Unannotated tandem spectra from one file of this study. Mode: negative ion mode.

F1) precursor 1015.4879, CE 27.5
93.0333: 450; 109.0646: 220; 119.0491: 3911; 133.0648: 1210; 151.0755: 470; 175.0756: 430; 176.0105: 410; 219.0656: 3869; 220.0685: 210; 233.0812: 260; 245.0818: 250; 339.1234: 9999; 340.1269: 1040

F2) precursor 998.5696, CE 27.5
70.8147: 9999; 99.5115: 4030; 178.8395: 4338; 249.5872: 3950; 505.9998: 3889; 696.9511: 4047

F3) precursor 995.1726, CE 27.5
109.0284: 220; 133.0284: 1369; 149.0236: 200; 163.0391: 410; 165.0185: 200; 175.0392: 370; 284.0325: 1070; 285.0402: 1520; 297.0403: 1420; 298.0477: 910; 299.0558: 2130; 311.0561: 260; 327.0508: 9320; 328.0542: 790; 339.0502: 300; 357.0614: 1550; 369.0609: 200; 429.0823: 280; 461.0725: 460; 489.1036: 9999; 490.1071: 1180

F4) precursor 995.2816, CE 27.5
132.0206: 3549; 133.0291: 330; 134.0363: 1190; 160.0156: 9999; 161.0231: 1010; 175.0391: 7978; 176.0426: 370; 193.0498: 790; 777.2238: 280; 801.2245: 220; 819.2366: 590; 935.2609: 490; 953.2701: 390; 995.2818: 2140

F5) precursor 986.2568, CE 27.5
117.0335: 2790; 119.0491: 1030; 132.0206: 2990; 134.0362: 890; 145.0285: 7807; 146.0317: 360; 160.0157: 9730; 161.0217: 810; 163.0391: 660; 175.0392: 9999; 176.0425: 420; 193.0498: 960; 217.0495: 240; 483.1311: 470; 687.1950: 230; 747.2134: 2771; 748.2193: 330; 777.2258: 460; 863.2413: 460; 923.2612: 5620; 924.2666: 1379

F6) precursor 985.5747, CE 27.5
71.0125: 1110; 85.0282: 1010; 87.0076: 230; 89.0232: 980; 97.0282: 250; 101.0232: 730; 113.0234: 460; 119.0339: 250; 125.0234: 320; 137.0963: 230; 161.0445: 210; 171.1018: 2060; 179.0552: 400; 183.1382: 700; 211.1334: 850; 229.1441: 420; 235.0823: 340; 277.2173: 1800; 291.1969: 370; 309.2072: 1260; 327.2175: 9999; 328.2209: 700; 397.1349: 2220; 415.1458: 1429; 587.4308: 230; 707.3477: 560; 725.3596: 520

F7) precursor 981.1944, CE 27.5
71.0125: 930; 75.0074: 350; 85.0282: 1949; 87.0075: 320; 95.0126: 540; 99.0076: 580; 103.0025: 290; 113.0233: 3369; 133.0284: 250; 175.0241: 1550; 256.0378: 220; 271.0245: 870; 284.0325: 3830; 285.0375: 390; 299.0201: 2180; 299.0558: 9999; 300.0592: 700; 313.0358: 220; 314.0430: 1750; 329.0665: 5161; 330.0706: 300; 475.0881: 5600; 476.0920: 500; 505.0987: 3181; 506.1023: 270

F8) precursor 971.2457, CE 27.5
88.9867: 9999; 145.0288: 200; 160.0157: 280; 175.0392: 370

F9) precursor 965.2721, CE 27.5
117.0334: 3369; 119.0491: 1120; 132.0206: 3530; 133.0290: 570; 134.0364: 920; 145.0285: 7109; 146.0319: 350; 149.0599: 200; 160.0156: 9999; 161.0234: 1120; 163.0393: 570; 175.0391: 7070; 176.0431: 340; 193.0498: 730; 209.1176: 360; 483.1295: 450; 747.2083: 210; 789.2247: 470; 819.2366: 330; 905.2512: 350; 923.2601: 460; 965.2708: 1949

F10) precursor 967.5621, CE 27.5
71.0125: 750; 87.0077: 220; 89.0232: 600; 101.0232: 540; 113.0233: 290; 125.0232: 220; 152.9955: 230; 171.1018: 230; 179.0553: 260; 195.1381: 760; 223.1334: 510; 255.2326: 1560; 275.2015: 650; 293.2122: 9999; 294.2157: 670; 309.2073: 230; 397.1347: 1789; 415.1458: 1000; 483.2717: 1100; 691.3585: 260

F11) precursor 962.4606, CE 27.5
70.0480: 1170; 71.0127: 1460; 72.9918: 630; 75.0075: 3391; 85.0283: 610; 87.0076: 2749; 88.9869: 520; 89.0231: 560; 101.0232: 530; 113.0232: 620; 115.0025: 4990; 135.0289: 530; 171.1010: 1639; 175.0240: 9730; 176.0280: 620; 197.1176: 2419; 211.1335: 540; 277.2171: 4641; 278.2198: 530; 285.1345: 870; 503.2151: 710; 779.4270: 1260; 781.4382: 9999; 782.4409: 1560; 821.4349: 2390; 822.4369: 550; 839.4409: 820; 962.4612: 620

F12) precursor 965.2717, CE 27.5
117.0335: 3000; 119.0492: 790; 132.0207: 3230; 133.0288: 530; 134.0364: 1190; 135.0445: 200; 145.0286: 7089; 146.0318: 290; 149.0600: 220; 160.0157: 9999; 161.0234: 1319; 163.0392: 440; 175.0392: 7470; 176.0424: 370; 193.0499: 900; 483.1298: 310; 747.2128: 200; 789.2254: 470; 819.2347: 300; 905.2505: 420; 923.2619: 420; 965.2719: 2519

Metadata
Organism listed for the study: Cyperus rotundus
Mass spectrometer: Q Exactive
Study: Reference metabolome of Cyperus rotundus, several tissues, redundant spectra removed
